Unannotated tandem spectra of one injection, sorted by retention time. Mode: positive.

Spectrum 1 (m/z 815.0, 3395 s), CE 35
{439.9, 100.0}
{437.9, 89.5}
{441.9, 21.1}
{532.0, 19.7}
{438.9, 15.3}
{344.0, 13.3}
{346.0, 12.6}
{440.9, 12.1}
{534.1, 11.6}
{242.0, 10.7}

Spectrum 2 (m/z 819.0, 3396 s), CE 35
{440.0, 100.0}
{441.9, 93.1}
{441.0, 20.3}
{346.0, 19.8}
{438.1, 19.1}
{348.0, 15.9}
{534.0, 15.9}
{443.9, 14.1}
{443.0, 13.0}
{535.9, 9.9}

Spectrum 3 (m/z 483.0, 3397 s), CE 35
{440.0, 100.0}
{442.0, 90.0}
{441.0, 29.2}
{443.0, 15.6}
{457.5, 8.7}
{459.6, 7.1}
{458.6, 4.0}
{456.7, 1.6}
{460.7, 1.1}

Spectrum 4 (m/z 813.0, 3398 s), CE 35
{438.0, 100.0}
{737.4, 59.6}
{440.0, 50.1}
{802.6, 18.8}
{788.9, 18.8}
{681.0, 18.2}
{531.9, 15.8}
{344.0, 14.5}
{736.7, 13.7}
{439.0, 12.0}

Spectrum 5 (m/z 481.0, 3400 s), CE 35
{440.0, 100.0}
{441.0, 18.2}
{439.2, 17.2}
{438.0, 11.4}
{457.5, 10.7}
{456.8, 2.2}
{456.0, 1.5}
{458.7, 1.2}

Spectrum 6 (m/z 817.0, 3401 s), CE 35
{439.9, 100.0}
{438.1, 45.7}
{442.0, 35.2}
{440.9, 16.2}
{346.0, 14.2}
{534.0, 13.1}
{343.9, 10.4}
{439.0, 9.2}
{536.1, 7.2}
{242.2, 7.1}

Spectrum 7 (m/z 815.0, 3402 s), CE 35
{440.0, 100.0}
{438.0, 85.4}
{441.9, 19.8}
{439.0, 18.4}
{346.1, 15.9}
{534.0, 15.2}
{343.9, 14.2}
{440.9, 13.3}
{531.9, 11.3}
{457.6, 9.8}

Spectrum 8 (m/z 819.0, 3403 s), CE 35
{440.0, 100.0}
{442.0, 83.3}
{441.0, 19.7}
{438.0, 18.7}
{346.0, 15.5}
{442.9, 15.3}
{534.0, 13.6}
{536.0, 12.5}
{444.0, 12.5}
{347.9, 11.9}

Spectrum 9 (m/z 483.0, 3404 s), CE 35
{442.0, 100.0}
{440.0, 85.8}
{441.0, 29.7}
{443.0, 15.4}
{459.5, 10.6}
{457.5, 7.7}
{458.6, 3.5}

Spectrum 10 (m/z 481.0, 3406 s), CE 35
{440.0, 100.0}
{438.1, 51.9}
{439.2, 18.6}
{441.0, 15.7}
{457.6, 8.4}
{455.6, 4.8}
{456.8, 2.3}
{458.6, 1.2}

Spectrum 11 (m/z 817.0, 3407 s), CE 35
{440.2, 100.0}
{438.2, 40.1}
{442.0, 21.3}
{346.2, 12.6}
{441.1, 11.6}
{439.3, 10.9}
{534.0, 10.9}
{344.2, 7.9}
{532.0, 5.2}
{457.6, 5.1}

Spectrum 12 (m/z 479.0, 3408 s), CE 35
{438.0, 100.0}
{439.0, 15.4}
{455.6, 8.9}
{454.9, 2.4}

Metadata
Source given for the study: Lotus japonicus
Acquired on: LTQ-FT (Thermo Fisher Scientific)
Sample: tissue: stem; organism: Lotus japonicus; ecotype: B-129
Data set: Metabolic profiling of flavonoids in Lotus japonicus
Accession: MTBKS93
